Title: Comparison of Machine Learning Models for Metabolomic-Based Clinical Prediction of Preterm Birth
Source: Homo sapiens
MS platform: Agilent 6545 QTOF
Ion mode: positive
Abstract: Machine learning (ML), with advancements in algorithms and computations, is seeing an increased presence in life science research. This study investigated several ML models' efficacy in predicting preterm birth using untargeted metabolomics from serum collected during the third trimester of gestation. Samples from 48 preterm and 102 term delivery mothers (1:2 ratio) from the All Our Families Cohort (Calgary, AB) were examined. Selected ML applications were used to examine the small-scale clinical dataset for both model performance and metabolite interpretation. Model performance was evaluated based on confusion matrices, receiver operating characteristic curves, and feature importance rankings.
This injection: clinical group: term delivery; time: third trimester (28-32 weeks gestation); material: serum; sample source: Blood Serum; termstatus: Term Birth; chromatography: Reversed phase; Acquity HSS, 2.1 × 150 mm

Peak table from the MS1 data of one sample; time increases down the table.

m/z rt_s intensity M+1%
219.099 342 4.5e2 -
167.013 342 3.3e2 -
90.976 342 3.3e2 -
110.008 342 3.3e2 -
214.917 342 3.3e2 -
100.076 342 3.0e2 -
494.300 343 4.4e2 -
122.097 343 3.8e2 -
199.093 343 4.4e2 -
267.156 343 3.7e2 -
207.159 343 6.4e2 -
176.070 344 3.0e2 -
90.008 345 3.6e2 -
153.127 345 6.0e2 -
70.991 345 3.4e2 -
253.140 346 9.2e2 -
193.997 346 3.1e2 -
151.070 346 9.3e2 -
463.250 346 3.9e2 -
355.125 346 9.1e2 -
183.078 347 1.2e3 -
210.111 347 1.1e3 -
98.984 347 4.9e2 -
301.117 347 3.8e2 -
361.203 347 3.1e2 -
91.504 347 6.2e2 -
357.187 348 1.3e3 -
69.994 348 5.9e2 -
309.129 348 4.1e2 -
184.003 348 3.6e2 -
943.987 348 2.4e2 -
537.323 348 1.4e3 30
238.142 348 4.0e2 -
265.104 349 4.3e2 -
301.161 349 3.9e2 -
239.162 349 5.6e2 -
246.130 349 3.3e2 -
327.177 349 2.9e2 -
241.140 349 9.5e2 -
314.232 349 6.8e2 -
269.099 349 6.7e2 -
200.128 349 5.9e2 -
359.008 349 5.8e2 -
274.140 349 5.5e2 -
195.002 349 3.0e2 -
112.991 350 1.2e3 -
225.110 350 3.4e2 -
161.065 350 1.2e3 -
311.145 350 7.5e2 -
140.068 350 5.7e2 -
156.050 350 5.3e2 -
100.083 350 3.8e2 -
156.068 350 1.3e3 -
223.048 350 1.2e3 -
117.091 350 5.4e2 -
567.166 350 5.1e2 -
331.617 350 4.9e2 -
285.065 350 4.7e2 -
243.941 350 4.6e2 -
261.091 350 4.3e2 -
277.921 350 4.0e2 -
276.118 350 3.9e2 -
382.039 350 3.7e2 -
469.191 350 3.5e2 -
445.034 350 3.1e2 -
205.083 351 1.4e3 -
321.121 351 1.4e3 -
297.061 351 1.4e3 -
377.046 351 1.3e3 -
337.093 351 1.2e3 -
403.228 351 1.2e3 -
229.075 351 1.2e3 -
219.089 351 8.5e2 -
313.148 351 8.5e2 -
190.000 351 7.6e2 -
462.024 351 7.2e2 -
327.142 351 7.2e2 -
296.108 351 5.6e2 -
345.158 351 4.5e2 -
365.049 351 4.1e2 -
259.101 351 4.1e2 -
455.170 351 3.9e2 -
298.087 351 3.7e2 -
533.187 351 3.6e2 -
334.138 351 3.6e2 -
359.031 351 3.4e2 -
226.951 351 2.8e2 -
307.157 351 1.5e3 33
155.038 351 1.4e3 -
419.194 351 1.3e3 -
324.134 351 1.2e3 -
291.051 351 1.1e3 -
550.176 351 6.3e2 -
428.043 351 4.7e2 -
251.088 351 4.7e2 -
90.976 351 4.5e2 -
220.085 351 3.4e2 -
336.086 351 5.5e2 -
203.109 351 5.1e2 -
456.140 351 5.0e2 -
279.073 351 4.4e2 -
175.954 351 2.7e2 -
290.044 352 1.1e3 -
332.119 352 4.3e2 -
127.073 352 3.4e2 -
291.119 352 3.3e2 -
86.518 352 8.3e2 -
646.126 352 3.4e2 -
297.130 352 3.0e2 -
237.109 352 8.4e2 -
375.234 353 1.3e3 -
581.349 353 8.6e2 34
283.150 353 1.0e3 -
329.192 353 7.5e2 -
241.104 353 5.9e2 -
281.135 353 4.6e2 -
196.130 353 3.4e2 -
259.151 354 3.9e2 -
223.093 354 3.0e2 -
123.080 354 4.6e2 -
305.136 354 3.0e2 -
465.247 354 2.9e2 -
156.138 355 5.6e2 -
251.125 355 7.1e2 -
355.125 355 1.0e3 -
551.301 356 3.0e2 -
229.140 356 1.0e3 -
279.155 356 5.1e2 -
357.187 356 4.7e2 -
273.166 357 6.2e2 -
149.059 357 4.7e2 -
179.104 357 6.2e2 -
374.213 357 4.9e2 -
106.004 357 3.0e2 -
104.008 357 4.4e2 -
145.035 357 3.5e2 -
223.130 358 1.3e3 -
152.016 358 5.5e2 -
223.093 358 4.5e2 -
293.136 358 3.6e2 -
625.375 358 6.7e2 -
327.176 358 2.9e2 -
195.099 358 5.9e2 -
287.182 359 5.4e2 -
144.138 359 6.7e2 -
209.078 359 6.2e2 -
509.273 359 3.2e2 -
267.120 359 3.1e2 -
346.195 360 3.5e2 -
243.156 360 1.6e3 -
224.127 360 3.6e2 -
90.976 360 2.9e2 -
669.401 361 3.4e2 -
70.991 361 3.3e2 -
127.073 361 5.4e2 -
943.989 361 5.3e2 -
118.122 361 4.3e2 -
225.109 361 3.3e2 -
214.917 361 3.0e2 -
295.151 361 6.8e2 -
277.920 361 3.4e2 -
146.980 361 3.0e2 -
280.018 362 4.3e2 -
257.135 362 3.3e2 -
271.150 362 7.9e2 -
149.023 362 4.0e2 -
142.122 363 3.2e2 -
181.122 363 2.9e2 -
103.955 363 2.8e2 -
219.098 363 3.6e2 -
261.106 364 4.1e2 -
214.917 364 3.3e2 -
108.051 364 2.7e2 -
90.008 365 2.6e2 -
309.130 365 1.2e3 -
368.208 365 4.0e2 -
145.035 365 2.9e2 -
229.143 365 1.3e3 -
223.093 365 3.9e2 -
163.568 365 3.8e2 -
293.135 365 3.4e2 -
291.117 366 4.4e2 -
237.146 366 7.6e2 -
317.192 366 3.7e2 -
167.013 366 3.5e2 -
244.026 367 4.6e2 -
239.162 367 7.5e2 -
315.156 367 3.9e2 -
390.221 367 3.7e2 -
106.004 367 3.5e2 -
271.150 368 7.2e2 -
253.140 368 6.0e2 -
255.119 368 4.5e2 -
508.316 369 4.6e2 -
287.182 369 3.8e2 -
146.980 369 2.9e2 -
202.099 370 5.7e2 -
225.110 370 5.7e2 -
204.099 370 1.4e3 -
192.942 370 2.9e2 -
